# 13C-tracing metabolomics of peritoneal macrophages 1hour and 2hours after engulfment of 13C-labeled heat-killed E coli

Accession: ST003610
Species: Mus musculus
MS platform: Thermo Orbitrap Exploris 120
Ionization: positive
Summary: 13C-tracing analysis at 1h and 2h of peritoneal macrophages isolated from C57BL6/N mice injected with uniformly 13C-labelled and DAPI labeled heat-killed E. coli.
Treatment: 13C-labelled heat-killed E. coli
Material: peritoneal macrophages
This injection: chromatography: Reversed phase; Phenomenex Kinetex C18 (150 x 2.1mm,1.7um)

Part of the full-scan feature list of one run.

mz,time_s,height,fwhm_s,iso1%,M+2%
423.236,125,5.1e4,1,-,-
243.195,125,4.7e4,4,-,-
342.780,125,4.7e4,2,-,-
148.112,125,4.6e4,6,-,-
798.593,125,4.3e4,8,-,-
393.309,125,4.2e5,2,22,-
784.586,125,3.5e5,19,48,-
381.330,125,2.1e5,26,-,-
557.348,125,1.8e5,2,48,-
398.842,125,1.8e5,15,-,-
184.073,125,1.2e5,17,-,-
225.196,125,1.1e5,2,-,-
702.563,125,7.6e4,16,-,-
279.156,125,5.5e4,3,-,-
207.174,125,5.3e4,9,-,-
273.242,125,5.2e4,5,-,-
793.544,125,5.1e4,7,-,-
728.521,125,5.0e4,3,-,-
763.532,125,4.8e4,16,-,-
169.159,125,4.7e4,4,-,-
535.335,126,2.2e5,2,58,-
537.813,126,9.2e4,2,-,-
335.306,126,8.6e4,12,-,-
559.826,126,6.8e4,2,-,-
516.301,126,6.4e4,1,-,-
383.259,126,5.8e4,10,-,-
225.149,126,5.5e4,2,-,-
531.242,126,5.1e4,1,-,-
721.558,126,3.9e4,4,-,-
329.005,126,3.1e5,2,-,-
806.570,126,2.0e5,21,-,-
513.322,126,1.7e5,2,66,-
311.185,126,1.3e5,1,-,-
331.002,126,1.2e5,1,-,-
547.492,126,9.5e4,12,-,-
830.568,126,5.0e4,5,-,-
705.581,126,5.8e5,21,19,-
298.347,126,2.9e5,2,22,-
327.008,126,2.8e5,2,-,-
491.309,126,2.3e5,2,44,-
